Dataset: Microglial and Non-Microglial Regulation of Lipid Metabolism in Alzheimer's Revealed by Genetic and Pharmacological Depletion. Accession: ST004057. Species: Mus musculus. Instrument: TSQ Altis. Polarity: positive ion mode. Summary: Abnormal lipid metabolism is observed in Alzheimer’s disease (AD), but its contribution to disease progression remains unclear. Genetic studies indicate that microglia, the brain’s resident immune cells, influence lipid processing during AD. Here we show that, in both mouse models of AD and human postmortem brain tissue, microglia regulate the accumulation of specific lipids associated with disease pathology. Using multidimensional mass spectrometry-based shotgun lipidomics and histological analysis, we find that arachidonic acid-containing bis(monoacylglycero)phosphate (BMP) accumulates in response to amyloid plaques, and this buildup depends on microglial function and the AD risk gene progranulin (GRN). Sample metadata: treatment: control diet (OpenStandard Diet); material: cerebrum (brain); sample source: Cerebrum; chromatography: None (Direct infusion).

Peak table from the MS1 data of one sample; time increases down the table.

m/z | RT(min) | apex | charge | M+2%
826.7 | 5.86 | 2.9e5 | - | -
851.9 | 5.86 | 2.8e5 | - | -
861.3 | 5.86 | 2.6e5 | - | -
926.2 | 5.86 | 2.1e5 | - | -
706.0 | 5.86 | 2.1e5 | - | -
855.7 | 5.88 | 9.5e5 | - | -
989.8 | 5.88 | 3.1e5 | 1 | -
871.2 | 5.88 | 2.9e5 | - | -
988.8 | 5.88 | 2.8e5 | - | -
864.6 | 5.88 | 2.7e5 | - | -
902.0 | 5.89 | 3.3e5 | - | -
999.4 | 5.89 | 2.8e5 | - | -
912.8 | 5.89 | 2.7e5 | - | -
916.9 | 5.89 | 2.2e5 | - | -
886.5 | 5.89 | 2.2e5 | - | -
837.7 | 5.91 | 4.9e5 | - | -
885.9 | 5.91 | 3.1e5 | - | -
821.4 | 5.91 | 2.8e5 | - | -
641.4 | 5.91 | 2.2e5 | - | -
714.0 | 5.91 | 2.2e5 | - | -
905.6 | 5.91 | 2.2e5 | - | -
688.4 | 5.92 | 2.6e5 | - | -
880.5 | 5.92 | 2.2e5 | - | -
927.7 | 5.93 | 5.1e5 | - | -
678.5 | 5.93 | 4.3e5 | - | -
890.2 | 5.93 | 2.1e5 | - | -
634.6 | 5.95 | 4.8e5 | - | -
710.5 | 5.95 | 4.2e5 | - | -
639.3 | 5.95 | 2.6e5 | - | -
998.5 | 5.95 | 2.6e5 | - | -
997.2 | 5.95 | 2.4e5 | - | -
968.6 | 5.95 | 2.2e5 | - | -
932.0 | 5.95 | 2.1e5 | - | -
946.1 | 5.95 | 2.1e5 | - | -
708.6 | 5.96 | 6.3e5 | - | -
822.9 | 5.96 | 2.4e5 | - | -
697.6 | 5.96 | 2.3e5 | - | -
831.6 | 5.97 | 7.0e5 | - | -
956.6 | 5.97 | 3.1e5 | - | -
825.7 | 5.97 | 2.6e5 | - | -
686.2 | 5.97 | 2.1e5 | - | -
889.4 | 5.99 | 3.2e5 | 1 | -
686.6 | 5.99 | 2.9e5 | - | -
961.8 | 5.99 | 2.8e5 | - | -
863.3 | 5.99 | 2.2e5 | - | -
940.7 | 6.00 | 3.0e5 | - | -
640.5 | 6.00 | 2.5e5 | - | -
868.1 | 6.00 | 2.2e5 | - | -
700.1 | 6.00 | 2.0e5 | - | -
957.1 | 6.01 | 4.0e5 | 1 | -
691.3 | 6.01 | 3.1e5 | - | -
645.2 | 6.01 | 2.8e5 | - | -
900.7 | 6.01 | 2.8e5 | - | -
873.7 | 6.01 | 2.6e5 | - | -
956.1 | 6.01 | 2.1e5 | - | -
929.3 | 6.01 | 2.0e5 | - | -
913.6 | 6.03 | 4.9e5 | - | -
918.5 | 6.03 | 3.4e5 | 1 | -
666.8 | 6.03 | 3.2e5 | - | -
920.3 | 6.03 | 3.1e5 | - | -
728.0 | 6.03 | 2.3e5 | - | -
874.3 | 6.03 | 2.2e5 | - | -
717.6 | 6.04 | 8.9e5 | - | -
957.7 | 6.04 | 3.7e5 | - | -
611.6 | 6.04 | 3.1e5 | - | -
852.6 | 6.04 | 2.8e5 | - | -
874.8 | 6.04 | 2.6e5 | - | -
918.9 | 6.04 | 2.4e5 | - | -
926.6 | 6.04 | 2.3e5 | - | -
959.7 | 6.04 | 2.3e5 | - | -
933.6 | 6.04 | 2.2e5 | - | -
937.8 | 6.04 | 2.1e5 | - | -
641.2 | 6.04 | 2.1e5 | - | -
687.7 | 6.05 | 5.2e5 | - | -
881.8 | 6.05 | 2.7e5 | - | -
960.7 | 6.05 | 2.5e5 | - | -
963.4 | 6.05 | 2.4e5 | - | -
779.7 | 6.07 | 1.3e6 | - | -
827.4 | 6.07 | 3.3e5 | - | -
672.3 | 6.07 | 2.7e5 | - | -
865.5 | 6.07 | 2.6e5 | - | -
889.7 | 6.07 | 2.4e5 | - | -
609.5 | 6.07 | 2.4e5 | - | -
864.4 | 6.07 | 2.4e5 | - | -
705.6 | 6.07 | 2.3e5 | - | -
698.7 | 6.07 | 2.3e5 | - | -
937.4 | 6.07 | 2.1e5 | - | -
898.1 | 6.08 | 3.0e5 | - | -
920.7 | 6.08 | 2.8e5 | - | -
729.1 | 6.08 | 2.5e5 | - | -
911.5 | 6.08 | 2.3e5 | - | -
649.2 | 6.08 | 2.2e5 | - | -
953.7 | 6.08 | 2.1e5 | - | -
982.8 | 6.09 | 3.1e5 | 1 | -
657.4 | 6.09 | 2.7e5 | - | -
941.4 | 6.09 | 2.5e5 | 1 | -
993.2 | 6.09 | 2.2e5 | - | -
945.7 | 6.09 | 2.1e5 | - | -
748.3 | 6.11 | 6.8e5 | - | -
830.3 | 6.11 | 3.2e5 | - | -
